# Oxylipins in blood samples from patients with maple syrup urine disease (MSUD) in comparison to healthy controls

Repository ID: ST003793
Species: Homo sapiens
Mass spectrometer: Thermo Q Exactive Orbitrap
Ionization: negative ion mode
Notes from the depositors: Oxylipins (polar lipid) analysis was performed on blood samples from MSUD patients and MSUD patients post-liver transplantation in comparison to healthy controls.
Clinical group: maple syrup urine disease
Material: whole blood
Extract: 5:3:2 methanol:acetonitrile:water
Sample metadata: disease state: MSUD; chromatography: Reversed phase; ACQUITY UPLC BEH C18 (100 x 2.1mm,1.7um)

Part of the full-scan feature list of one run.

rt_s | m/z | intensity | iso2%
33 | 188.004 | 7.4e4 | -
33 | 380.927 | 7.4e4 | -
33 | 100.932 | 7.0e4 | -
33 | 454.927 | 2.3e5 | -
33 | 102.987 | 1.6e5 | -
33 | 260.942 | 1.5e5 | -
33 | 336.913 | 1.3e5 | -
33 | 614.900 | 1.2e5 | -
33 | 294.902 | 1.1e5 | -
33 | 392.887 | 1.1e5 | -
33 | 201.984 | 9.5e4 | -
33 | 343.001 | 8.7e4 | -
33 | 616.900 | 8.4e4 | -
33 | 287.970 | 9.8e4 | -
33 | 632.877 | 8.8e4 | -
33 | 364.901 | 8.8e4 | -
33 | 400.902 | 7.5e4 | -
34 | 470.904 | 5.5e5 | -
34 | 501.921 | 3.3e5 | -
34 | 278.925 | 2.3e5 | -
34 | 217.020 | 1.9e5 | -
34 | 503.919 | 1.9e5 | -
34 | 316.985 | 1.6e5 | -
34 | 556.891 | 1.6e5 | -
34 | 422.887 | 1.5e5 | -
34 | 630.878 | 1.4e5 | -
34 | 504.881 | 1.4e5 | -
34 | 540.914 | 1.3e5 | -
34 | 522.853 | 1.3e5 | -
34 | 417.928 | 1.2e5 | -
34 | 426.919 | 1.1e5 | -
34 | 504.916 | 9.8e4 | -
34 | 243.980 | 9.6e4 | -
34 | 247.962 | 9.1e4 | -
34 | 532.875 | 4.4e5 | 33
34 | 389.938 | 4.3e5 | -
34 | 488.903 | 2.8e5 | -
34 | 473.926 | 2.4e5 | -
34 | 280.905 | 1.8e5 | -
34 | 220.971 | 1.7e5 | -
34 | 421.888 | 1.6e5 | -
34 | 359.946 | 1.6e5 | -
34 | 406.910 | 1.4e5 | -
34 | 602.883 | 1.3e5 | -
34 | 437.865 | 1.3e5 | -
34 | 434.872 | 1.2e5 | -
34 | 618.860 | 1.2e5 | -
34 | 324.939 | 1.1e5 | -
34 | 548.852 | 1.0e5 | -
34 | 222.968 | 9.9e4 | -
34 | 384.961 | 9.7e4 | -
34 | 394.895 | 9.5e4 | -
34 | 309.905 | 9.3e4 | -
34 | 604.882 | 9.0e4 | -
34 | 436.867 | 8.5e4 | -
34 | 333.178 | 8.4e4 | -
34 | 276.954 | 4.0e5 | -
34 | 178.948 | 3.0e5 | -
34 | 234.935 | 2.1e5 | -
34 | 189.007 | 1.6e5 | -
34 | 158.971 | 1.6e5 | -
34 | 303.947 | 1.5e5 | -
34 | 183.113 | 1.4e5 | -
34 | 131.986 | 1.4e5 | -
34 | 130.964 | 1.1e5 | -
34 | 286.957 | 9.3e4 | -
34 | 202.108 | 8.9e4 | -
34 | 216.124 | 7.3e4 | -
35 | 373.059 | 3.6e5 | -
35 | 118.965 | 2.9e5 | -
35 | 292.930 | 2.0e5 | -
35 | 266.925 | 1.5e5 | -
35 | 472.902 | 1.5e5 | -
35 | 158.983 | 1.3e5 | -
35 | 236.140 | 1.3e5 | -
35 | 584.885 | 1.2e5 | -
35 | 401.241 | 9.3e4 | -
35 | 234.125 | 8.9e4 | -
35 | 156.056 | 6.9e4 | -
35 | 245.063 | 5.1e5 | -
35 | 486.881 | 4.0e5 | -
35 | 275.056 | 3.0e5 | -
35 | 538.890 | 2.4e5 | -
35 | 342.944 | 2.3e5 | -
35 | 261.041 | 1.7e5 | -
35 | 362.880 | 9.3e4 | -
35 | 508.870 | 5.7e5 | 44
35 | 456.860 | 4.7e5 | -
35 | 372.899 | 3.5e5 | -
35 | 222.037 | 3.4e5 | -
35 | 408.934 | 3.1e5 | -
35 | 248.896 | 2.9e5 | -
35 | 492.896 | 2.7e5 | -
35 | 216.937 | 1.7e5 | -
35 | 458.857 | 1.7e5 | -
35 | 316.884 | 1.1e5 | -
35 | 208.072 | 6.9e4 | -
36 | 524.845 | 4.8e5 | -
36 | 592.832 | 4.2e5 | -
36 | 608.808 | 3.1e5 | -
36 | 576.857 | 3.0e5 | -
36 | 676.794 | 2.5e5 | -
36 | 540.821 | 2.2e5 | -
36 | 343.040 | 1.9e5 | -
36 | 610.805 | 1.7e5 | -
36 | 427.002 | 1.4e5 | -
36 | 694.767 | 9.5e4 | -
36 | 195.113 | 8.6e4 | -
36 | 121.059 | 8.5e4 | -
36 | 294.146 | 8.1e4 | -
36 | 546.838 | 6.0e5 | -
36 | 342.879 | 4.1e5 | -
36 | 362.941 | 3.9e5 | -
36 | 446.903 | 2.1e5 | -
36 | 760.756 | 1.9e5 | -
36 | 464.873 | 1.7e5 | -
36 | 173.103 | 1.7e5 | -
36 | 102.955 | 1.5e5 | -
36 | 494.989 | 1.3e5 | -
36 | 157.011 | 1.2e5 | -
36 | 684.742 | 6.0e5 | -
36 | 646.774 | 6.0e5 | -
36 | 668.767 | 5.5e5 | -
36 | 366.868 | 5.4e5 | -
36 | 450.829 | 4.7e5 | -
36 | 768.704 | 4.3e5 | -
36 | 578.788 | 4.2e5 | -
36 | 426.840 | 4.0e5 | -
36 | 714.761 | 3.9e5 | -
36 | 730.736 | 3.5e5 | -
36 | 199.069 | 3.0e5 | -
36 | 568.832 | 3.0e5 | -
36 | 434.855 | 2.9e5 | -
36 | 564.810 | 2.9e5 | -
36 | 614.825 | 2.7e5 | -
36 | 480.848 | 2.7e5 | -
36 | 530.864 | 2.5e5 | -
36 | 580.786 | 1.8e5 | -
37 | 222.049 | 5.9e5 | -
37 | 229.059 | 5.3e5 | -
37 | 282.906 | 5.2e5 | -
37 | 298.880 | 4.9e5 | -
37 | 548.766 | 4.7e5 | -
37 | 534.791 | 4.2e5 | -
37 | 382.842 | 4.0e5 | -
37 | 602.779 | 3.9e5 | -
37 | 518.816 | 3.9e5 | -
37 | 238.023 | 3.7e5 | -
37 | 484.871 | 3.1e5 | -
37 | 466.803 | 2.8e5 | -
37 | 215.043 | 2.6e5 | -
37 | 686.740 | 2.6e5 | -
37 | 550.876 | 4.1e5 | -
37 | 318.512 | 4.0e5 | -
37 | 466.914 | 3.4e5 | -
37 | 255.135 | 2.1e5 | -
37 | 544.868 | 5.6e5 | -
37 | 482.888 | 5.6e5 | -
37 | 566.850 | 5.3e5 | -
37 | 370.883 | 5.3e5 | -
37 | 528.895 | 4.9e5 | -
37 | 498.862 | 4.5e5 | -
37 | 428.958 | 4.4e5 | -
37 | 342.862 | 4.2e5 | -
37 | 296.499 | 3.9e5 | -
37 | 582.824 | 3.8e5 | -
37 | 740.797 | 3.4e5 | -
37 | 399.010 | 3.4e5 | -
37 | 426.823 | 3.3e5 | -
37 | 650.811 | 2.9e5 | -
37 | 628.057 | 2.6e5 | -
37 | 238.891 | 1.9e5 | -
37 | 429.010 | 6.0e5 | -
37 | 644.030 | 5.4e5 | -
37 | 122.984 | 5.3e5 | -
37 | 448.004 | 5.1e5 | -
37 | 793.001 | 4.1e5 | -
37 | 777.027 | 3.8e5 | -
37 | 322.071 | 3.8e5 | -
37 | 330.960 | 3.7e5 | -
37 | 655.110 | 3.3e5 | -
37 | 558.899 | 3.3e5 | -
37 | 587.030 | 3.3e5 | -
37 | 186.929 | 2.9e5 | -
37 | 270.891 | 2.7e5 | -
37 | 370.826 | 2.4e5 | -
37 | 354.852 | 1.6e5 | -
38 | 456.964 | 6.0e5 | -
38 | 289.033 | 5.6e5 | -
38 | 390.954 | 5.3e5 | -
38 | 157.097 | 5.2e5 | -
38 | 215.067 | 5.0e5 | -
38 | 304.060 | 4.6e5 | -
38 | 445.053 | 4.6e5 | -
38 | 351.997 | 4.5e5 | -
38 | 233.078 | 4.2e5 | -
38 | 201.087 | 4.1e5 | -
38 | 202.903 | 4.0e5 | -
38 | 138.979 | 3.1e5 | -
38 | 187.072 | 3.1e5 | -
